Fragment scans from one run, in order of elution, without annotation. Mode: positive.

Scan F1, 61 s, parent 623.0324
623.033 [94]
558.016 [36]
540.006 [100]
477.989 [41]
475.993 [23]
455.986 [20]
415.971 [13]
413.977 [15]
393.969 [22]
331.953 [12]

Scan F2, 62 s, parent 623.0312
623.032 [100]
558.018 [35]
540.007 [97]
477.989 [39]
475.995 [20]
455.989 [22]
415.973 [15]
413.976 [15]
393.970 [24]
331.953 [15]

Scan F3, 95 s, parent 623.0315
623.031 [83]
558.015 [36]
540.004 [100]
477.988 [39]
475.992 [26]
455.986 [24]
415.973 [15]
413.975 [16]
393.969 [23]
331.953 [16]

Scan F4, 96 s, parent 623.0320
623.032 [91]
558.017 [34]
540.005 [100]
477.989 [39]
475.992 [25]
455.986 [24]
415.971 [15]
413.974 [16]
393.967 [28]
331.951 [12]

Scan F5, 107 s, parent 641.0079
603.012 [15]
602.026 [100]
582.020 [9]
562.024 [7]
540.005 [9]
496.127 [7]
488.005 [6]
455.987 [12]
450.653 [6]
393.972 [7]

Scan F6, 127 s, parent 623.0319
623.032 [90]
558.016 [36]
540.006 [100]
477.989 [41]
475.993 [21]
455.986 [21]
415.972 [13]
413.977 [15]
393.969 [22]
331.952 [12]

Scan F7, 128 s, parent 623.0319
623.031 [94]
558.015 [30]
541.008 [12]
540.005 [100]
477.988 [40]
475.992 [20]
455.985 [23]
415.970 [13]
413.974 [13]
393.969 [20]

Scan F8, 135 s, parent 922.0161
922.014 [100]
790.982 [3]
694.733 [2]
673.523 [2]
622.019 [3]
589.062 [2]
301.073 [12]
258.097 [2]
204.036 [2]
202.112 [2]

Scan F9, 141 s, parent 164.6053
149.107 [100]
149.031 [6]
147.060 [6]
142.977 [6]
137.104 [9]
123.094 [21]
122.066 [6]
120.082 [19]
110.085 [6]
103.058 [12]

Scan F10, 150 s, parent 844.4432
844.440 [100]
602.313 [59]
456.210 [20]
376.218 [25]
345.182 [20]
328.159 [18]
327.161 [16]
275.170 [17]
243.136 [15]
227.101 [29]

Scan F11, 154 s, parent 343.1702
272.154 [100]
255.133 [67]
254.146 [83]
230.112 [85]
212.108 [57]
195.089 [79]
184.111 [69]
129.105 [92]
120.082 [56]
110.069 [59]

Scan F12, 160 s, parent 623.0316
623.033 [97]
558.017 [34]
541.009 [11]
540.006 [100]
477.989 [41]
475.992 [22]
455.988 [18]
415.973 [12]
413.975 [13]
393.970 [21]

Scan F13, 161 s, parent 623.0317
623.031 [87]
558.016 [34]
540.006 [100]
477.989 [42]
475.992 [24]
455.986 [21]
415.972 [15]
413.975 [18]
393.971 [26]
331.953 [13]

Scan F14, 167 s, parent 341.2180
337.258 [16]
242.186 [20]
230.112 [100]
213.085 [37]
211.146 [31]
183.150 [49]
180.105 [18]
155.085 [19]
129.103 [49]
110.073 [20]

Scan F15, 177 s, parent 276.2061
276.206 [47]
191.153 [26]
189.139 [18]
175.124 [15]
164.128 [13]
163.123 [100]
161.107 [10]
149.104 [21]
137.109 [32]
120.077 [9]

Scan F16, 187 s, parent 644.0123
602.020 [19]
410.240 [27]
400.253 [19]
315.166 [18]
311.170 [49]
216.142 [19]
215.139 [100]
197.166 [22]
171.112 [38]
143.116 [26]

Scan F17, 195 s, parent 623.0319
623.031 [90]
558.016 [37]
541.007 [13]
540.006 [100]
477.988 [38]
475.992 [26]
455.987 [19]
415.972 [15]
413.975 [17]
393.970 [21]

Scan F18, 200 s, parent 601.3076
484.202 [34]
470.269 [20]
456.319 [50]
385.138 [41]
270.109 [24]
260.196 [51]
236.113 [25]
235.107 [100]
147.111 [40]
120.081 [17]

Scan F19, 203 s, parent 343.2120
229.094 [7]
195.119 [4]
188.070 [13]
183.094 [5]
180.081 [6]
139.123 [100]
130.065 [17]
124.101 [5]
111.092 [24]
98.099 [8]

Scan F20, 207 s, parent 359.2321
359.234 [100]
350.233 [9]
341.234 [5]
294.170 [4]
293.685 [20]
259.108 [4]
254.207 [5]
237.147 [6]
224.150 [5]
195.112 [6]

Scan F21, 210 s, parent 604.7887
513.214 [9]
512.210 [12]
397.175 [10]
303.151 [28]
302.150 [100]
283.137 [5]
229.121 [9]
205.093 [10]
188.071 [8]
156.073 [5]

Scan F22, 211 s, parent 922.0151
922.010 [100]
860.902 [3]
851.390 [3]
512.186 [3]
356.159 [3]
306.129 [3]
305.118 [3]
279.138 [3]
179.154 [3]
149.103 [3]

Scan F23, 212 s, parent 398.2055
398.203 [14]
355.218 [18]
354.214 [62]
226.189 [8]
209.163 [10]
207.149 [16]
191.136 [12]
190.133 [100]
189.137 [13]
114.093 [18]

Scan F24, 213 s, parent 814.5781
814.579 [100]
794.598 [1]
793.596 [1]

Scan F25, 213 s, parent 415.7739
415.775 [100]
414.217 [12]
407.263 [6]
372.170 [6]
294.191 [7]
292.230 [9]
263.148 [6]
245.137 [6]
205.096 [8]
116.073 [7]

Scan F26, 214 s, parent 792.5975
792.596 [100]
775.591 [18]
774.589 [29]
679.511 [6]
661.507 [7]
566.432 [7]
548.415 [8]
435.336 [7]
341.240 [7]
322.248 [9]

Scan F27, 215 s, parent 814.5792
814.580 [100]
794.609 [1]
648.480 [1]
563.131 [1]
389.217 [1]
358.168 [1]
228.096 [1]
184.142 [1]
138.056 [1]
129.103 [1]

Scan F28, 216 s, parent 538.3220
341.251 [14]
340.248 [85]
338.225 [11]
235.204 [19]
215.178 [9]
211.148 [15]
183.115 [9]
109.102 [9]
107.055 [9]
106.051 [100]

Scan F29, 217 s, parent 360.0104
341.125 [66]
326.231 [59]
270.197 [36]
232.076 [42]
224.156 [44]
212.141 [55]
211.143 [100]
195.100 [43]
131.050 [50]
106.047 [96]

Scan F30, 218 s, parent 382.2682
382.268 [20]
338.230 [9]
321.259 [12]
320.269 [50]
281.225 [10]
264.214 [25]
263.212 [100]
235.213 [9]
227.077 [17]
208.106 [10]

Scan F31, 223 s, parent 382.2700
382.269 [38]
365.260 [4]
364.259 [15]
338.267 [4]
321.275 [4]
320.269 [24]
296.234 [5]
295.235 [35]
278.230 [20]
277.226 [100]

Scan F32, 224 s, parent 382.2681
382.271 [40]
364.255 [20]
352.263 [7]
337.188 [6]
320.266 [9]
320.242 [10]
295.237 [37]
278.228 [15]
277.227 [100]
123.097 [7]

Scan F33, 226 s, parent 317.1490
235.070 [5]
212.144 [8]
209.091 [38]
178.074 [4]
157.084 [5]
156.137 [7]
151.041 [5]
138.110 [10]
137.108 [100]
131.053 [5]

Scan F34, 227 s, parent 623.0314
623.032 [94]
558.017 [36]
540.006 [100]
477.989 [43]
475.993 [26]
455.986 [21]
415.972 [15]
413.976 [17]
393.970 [22]
331.952 [15]

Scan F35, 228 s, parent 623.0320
623.031 [90]
558.016 [31]
540.006 [100]
477.989 [38]
475.992 [25]
455.987 [22]
415.971 [16]
413.976 [17]
393.970 [21]
331.953 [14]

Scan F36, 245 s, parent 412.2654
412.262 [100]
410.296 [22]
410.250 [19]
394.256 [19]
350.262 [34]
348.246 [27]
311.217 [20]
292.247 [17]
291.243 [31]
142.046 [27]

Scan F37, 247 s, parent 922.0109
922.010 [100]
595.269 [4]
531.276 [3]
530.295 [20]
434.249 [4]
412.261 [5]
398.250 [5]
173.124 [4]
155.118 [5]
130.108 [4]

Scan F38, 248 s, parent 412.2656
412.265 [100]
394.261 [20]
350.266 [38]
311.217 [20]
305.259 [16]
293.215 [18]
291.247 [11]
291.215 [13]
274.129 [10]
142.049 [27]

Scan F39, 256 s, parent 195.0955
177.141 [5]
170.046 [4]
156.963 [5]
154.068 [7]
148.098 [25]
147.091 [100]
136.053 [5]
135.045 [20]
132.066 [4]
124.095 [5]

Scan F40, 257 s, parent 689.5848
689.585 [22]
235.121 [36]
216.135 [40]
207.121 [31]
201.124 [52]
173.130 [84]
169.093 [30]
159.092 [23]
155.117 [24]
129.104 [100]

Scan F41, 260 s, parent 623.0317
623.032 [95]
558.016 [35]
540.006 [100]
477.990 [39]
475.992 [25]
455.985 [21]
415.971 [15]
413.977 [16]
393.972 [22]
331.954 [12]

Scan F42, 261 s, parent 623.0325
623.030 [90]
558.016 [39]
540.006 [100]
477.989 [40]
475.994 [25]
455.987 [23]
415.973 [15]
413.978 [15]
393.970 [25]
331.953 [13]

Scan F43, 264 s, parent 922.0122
922.012 [100]
842.476 [3]
806.635 [3]
789.988 [3]
745.985 [3]
635.793 [3]
538.225 [3]
519.162 [4]
373.185 [3]
213.081 [3]

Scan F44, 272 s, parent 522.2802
410.264 [15]
392.151 [16]
281.123 [19]
278.113 [16]
261.087 [19]
250.117 [22]
233.094 [25]
184.205 [74]
137.078 [14]
136.076 [100]

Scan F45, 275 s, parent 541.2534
541.254 [100]
533.242 [10]
532.742 [14]
532.254 [13]
526.247 [7]
523.737 [10]
523.244 [6]
518.732 [5]
518.250 [6]
517.244 [4]

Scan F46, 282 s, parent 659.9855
658.341 [100]
641.337 [10]
640.334 [8]
602.044 [9]
596.337 [30]
557.291 [13]
539.287 [15]
356.281 [10]
303.070 [12]
142.045 [8]

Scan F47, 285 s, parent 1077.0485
1077.051 [16]
1058.585 [3]
1057.573 [4]
1040.542 [3]
655.209 [3]
550.268 [3]
549.761 [8]
549.263 [19]
548.762 [65]
548.262 [100]

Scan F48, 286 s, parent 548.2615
548.262 [100]
540.253 [7]
539.753 [21]
539.258 [10]
534.261 [5]
533.759 [3]
533.256 [6]
531.243 [4]
530.745 [6]
370.296 [4]

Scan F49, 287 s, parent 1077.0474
1077.053 [14]
1041.542 [5]
1040.567 [3]
550.258 [3]
549.781 [6]
549.259 [26]
549.163 [4]
548.759 [61]
548.259 [100]
548.201 [5]

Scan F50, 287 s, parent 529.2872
299.135 [16]
278.113 [24]
261.086 [20]
250.121 [18]
233.091 [22]
223.205 [12]
212.103 [31]
198.222 [67]
136.076 [100]
107.050 [12]

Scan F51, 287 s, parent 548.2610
548.262 [100]
540.249 [8]
539.747 [10]
539.261 [10]
533.250 [6]
530.744 [6]
370.293 [23]
361.198 [5]
136.073 [4]
120.067 [19]

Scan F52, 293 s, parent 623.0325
623.033 [89]
558.016 [32]
541.009 [14]
540.007 [100]
477.989 [36]
475.992 [22]
455.987 [19]
415.973 [14]
413.975 [16]
393.970 [22]

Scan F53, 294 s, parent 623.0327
623.033 [91]
558.016 [36]
540.006 [100]
477.989 [40]
475.992 [24]
455.988 [19]
415.972 [16]
413.975 [17]
393.969 [26]
351.958 [12]

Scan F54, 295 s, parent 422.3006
422.299 [25]
404.283 [5]
376.295 [3]
360.304 [16]
321.252 [13]
304.245 [31]
303.241 [100]
276.250 [4]
275.246 [8]
151.122 [3]

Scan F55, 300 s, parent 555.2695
555.271 [100]
547.255 [11]
546.761 [27]
546.264 [11]
541.773 [4]
541.273 [4]
540.261 [4]
532.764 [6]
531.758 [3]
212.234 [4]

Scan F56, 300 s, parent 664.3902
622.023 [18]
602.021 [5]
385.318 [15]
384.310 [65]
374.230 [5]
367.309 [5]
366.299 [9]
121.067 [8]
120.067 [100]
102.058 [27]

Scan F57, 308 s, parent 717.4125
607.310 [38]
484.344 [19]
458.260 [100]
441.229 [32]
376.152 [20]
370.254 [23]
327.161 [24]
233.149 [56]
226.119 [97]
115.087 [35]

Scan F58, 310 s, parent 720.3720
720.369 [100]
698.853 [9]
698.369 [11]
543.245 [10]
485.704 [10]
458.261 [14]
327.168 [13]
226.120 [14]
115.089 [9]
102.056 [10]

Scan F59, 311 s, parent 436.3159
436.313 [19]
392.291 [4]
375.311 [4]
374.315 [11]
336.273 [4]
335.268 [9]
318.261 [20]
317.257 [100]
289.266 [7]
163.121 [5]

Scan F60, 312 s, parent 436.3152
436.317 [20]
418.306 [7]
374.316 [13]
336.264 [4]
335.271 [16]
318.261 [22]
317.258 [100]
317.205 [5]
289.264 [6]
120.066 [7]

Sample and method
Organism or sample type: Bacillus subtilis
MS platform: maXis
Study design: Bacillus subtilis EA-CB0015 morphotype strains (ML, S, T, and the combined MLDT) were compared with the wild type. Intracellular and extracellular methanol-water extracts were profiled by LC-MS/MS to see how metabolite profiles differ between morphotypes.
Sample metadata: strain: EA-CB0015; genotype: morphotype S
Data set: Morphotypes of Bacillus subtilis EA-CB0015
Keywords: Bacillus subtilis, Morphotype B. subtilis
